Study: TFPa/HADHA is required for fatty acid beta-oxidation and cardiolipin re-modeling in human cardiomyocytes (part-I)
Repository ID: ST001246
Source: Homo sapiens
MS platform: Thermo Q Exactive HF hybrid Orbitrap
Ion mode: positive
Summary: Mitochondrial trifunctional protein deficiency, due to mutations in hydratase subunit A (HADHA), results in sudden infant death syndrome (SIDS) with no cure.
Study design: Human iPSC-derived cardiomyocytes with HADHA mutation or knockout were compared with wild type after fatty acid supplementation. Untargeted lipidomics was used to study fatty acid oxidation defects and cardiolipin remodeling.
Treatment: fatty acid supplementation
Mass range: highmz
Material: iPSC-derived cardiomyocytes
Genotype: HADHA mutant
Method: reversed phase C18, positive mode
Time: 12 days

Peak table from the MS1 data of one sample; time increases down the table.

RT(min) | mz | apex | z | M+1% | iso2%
12.21 | 1339.0116 | 5.3e4 | - | - | -
12.21 | 1277.0933 | 4.5e4 | - | - | -
12.21 | 1444.3636 | 4.0e4 | - | - | -
12.21 | 1499.4109 | 3.7e4 | 2 | 112 | -
12.22 | 1314.2231 | 3.4e5 | 1 | 108 | 56
12.22 | 1352.1752 | 1.5e5 | 1 | 99 | 58
12.22 | 1401.3268 | 1.5e5 | 1 | 114 | 62
12.22 | 1359.2700 | 1.4e5 | 1 | 77 | 35
12.22 | 1452.1199 | 1.3e5 | 1 | 107 | -
12.22 | 1415.3412 | 1.3e5 | 1 | 103 | 54
12.22 | 1510.0775 | 8.5e4 | 1 | 118 | -
12.22 | 1570.0348 | 7.9e4 | 1 | 82 | 66
12.22 | 1479.1395 | 6.8e4 | 1 | 98 | 79
12.22 | 1504.2659 | 6.1e4 | 1 | 88 | -
12.22 | 1373.2889 | 5.3e4 | 1 | 102 | 54
12.22 | 1341.0149 | 4.4e4 | - | - | -
12.22 | 1537.9160 | 4.2e4 | 2 | 125 | -
12.22 | 1333.1028 | 4.2e4 | 3 | 166 | -
12.22 | 1280.0467 | 4.2e4 | - | - | -
12.22 | 1332.0088 | 4.2e4 | - | - | -
12.22 | 1628.0003 | 4.0e4 | 1 | 92 | 102
12.22 | 1332.1007 | 7.0e4 | 3 | 181 | -
12.22 | 1261.1722 | 4.7e4 | 1 | 77 | -
12.23 | 1574.4345 | 4.6e4 | 2 | 96 | -
12.23 | 1332.4941 | 4.4e4 | - | - | -
12.23 | 1539.0956 | 3.8e4 | 1 | 76 | 53
12.23 | 1340.0145 | 5.7e4 | - | - | -
12.23 | 1611.9334 | 4.1e4 | 1 | 81 | 53
12.24 | 1309.1761 | 4.3e4 | 1 | 104 | 65
12.25 | 1291.1819 | 5.7e4 | 1 | 94 | 49
12.26 | 1397.2988 | 2.1e5 | 1 | 121 | -
12.26 | 1413.2950 | 9.1e4 | 1 | 108 | 59
12.26 | 1389.1774 | 8.4e4 | 1 | 112 | -
12.26 | 1275.0903 | 6.5e4 | 1 | 92 | -
12.26 | 1503.2633 | 5.0e4 | - | - | -
12.26 | 1461.2141 | 4.4e4 | - | - | -
12.26 | 1347.1294 | 4.2e4 | - | - | -
12.26 | 1392.1813 | 4.0e4 | 1 | 52 | 33
12.26 | 1349.1309 | 3.9e4 | 1 | 60 | -
12.27 | 1441.3560 | 5.1e4 | 1 | 96 | 72
12.27 | 1462.2244 | 4.6e5 | 1 | 111 | 86
12.27 | 1382.2864 | 2.4e5 | 1 | 105 | 66
12.27 | 1470.3931 | 1.7e5 | 1 | 56 | 19
12.27 | 1483.4074 | 1.2e5 | 1 | 110 | 69
12.27 | 1520.1826 | 1.1e5 | 1 | 135 | -
12.27 | 1420.2378 | 1.0e5 | 1 | 111 | 64
12.27 | 1427.3284 | 9.7e4 | 1 | 65 | 55
12.27 | 1399.1106 | 8.4e4 | 1 | 102 | -
12.27 | 1399.5164 | 7.8e4 | 1 | 104 | -
12.27 | 1578.1415 | 7.1e4 | 1 | 131 | -
12.27 | 1455.3732 | 6.5e4 | 1 | 131 | 73
12.27 | 1426.3240 | 6.2e4 | - | - | -
12.27 | 1638.1038 | 6.2e4 | 1 | 78 | 75
12.27 | 1489.2463 | 6.0e4 | 1 | 116 | 74
12.27 | 1348.1309 | 5.3e4 | - | - | -
12.28 | 1329.2344 | 8.7e4 | 1 | 118 | -
12.30 | 1359.2454 | 1.8e5 | 1 | 105 | 56
12.30 | 1465.3599 | 5.6e4 | 1 | 121 | -
12.31 | 1227.0639 | 4.0e4 | 1 | 86 | 39
12.32 | 1472.3213 | 2.4e5 | 1 | 125 | 71
12.32 | 1530.2890 | 9.4e4 | 1 | 116 | 106
12.32 | 1450.3490 | 4.3e4 | 1 | 123 | 68
12.32 | 1538.4615 | 4.0e4 | 1 | 61 | 21
12.32 | 1219.1522 | 5.5e4 | 1 | 93 | 43
12.33 | 1391.1809 | 6.4e4 | - | - | -
12.33 | 1397.2990 | 5.3e4 | 1 | 117 | -
12.35 | 1427.3092 | 1.6e5 | 1 | 114 | 60
12.35 | 1328.1136 | 1.6e5 | 1 | 98 | 50
12.35 | 1440.2392 | 1.1e5 | 1 | 103 | 55
12.35 | 1225.8363 | 5.3e4 | 1 | 63 | 45
12.35 | 1411.2136 | 5.2e4 | 1 | 93 | -
12.35 | 1223.8367 | 4.2e4 | 1 | 72 | -
12.35 | 1479.2795 | 3.7e4 | 1 | 115 | 65
12.36 | 1403.2358 | 5.3e4 | 1 | 101 | -
12.38 | 1405.2475 | 4.7e4 | 1 | 85 | 49
12.40 | 1603.5026 | 8.4e4 | 1 | 121 | 76
12.41 | 1381.2522 | 5.0e4 | 1 | 115 | -
12.42 | 1355.2358 | 4.0e4 | 1 | 106 | -
12.48 | 1735.5284 | 4.8e4 | 1 | 131 | 86
12.48 | 1617.4819 | 1.2e5 | 1 | 124 | 85
12.48 | 1709.5143 | 9.7e4 | 1 | 123 | 85
12.48 | 1683.4984 | 3.8e4 | 1 | 120 | -
12.49 | 1527.4341 | 5.6e4 | 1 | 116 | 75
12.50 | 1645.5105 | 5.1e4 | 1 | 116 | 79
12.50 | 1593.4829 | 3.8e4 | 1 | 130 | -
12.50 | 1620.4972 | 6.3e4 | 1 | 69 | -
12.50 | 1501.4185 | 4.5e4 | 1 | 110 | 66
12.50 | 1567.4648 | 4.1e4 | 1 | 112 | -
12.51 | 1685.5443 | 6.8e4 | 1 | 131 | 99
12.53 | 1595.4972 | 2.0e5 | 1 | 123 | 73
12.53 | 1713.5719 | 4.7e4 | - | - | -
12.54 | 1569.4818 | 1.6e5 | 1 | 118 | 72
12.54 | 1688.5596 | 6.6e4 | 1 | 59 | -
12.54 | 1714.5782 | 6.2e4 | 1 | 66 | -
12.54 | 1635.5264 | 3.9e4 | 1 | 127 | -
12.57 | 1663.5596 | 1.2e5 | 1 | 135 | 89
12.57 | 1637.5440 | 8.9e4 | 1 | 132 | 88
12.60 | 1501.3465 | 2.3e5 | 1 | 115 | 65
12.60 | 1506.3003 | 9.4e4 | 1 | 115 | 65
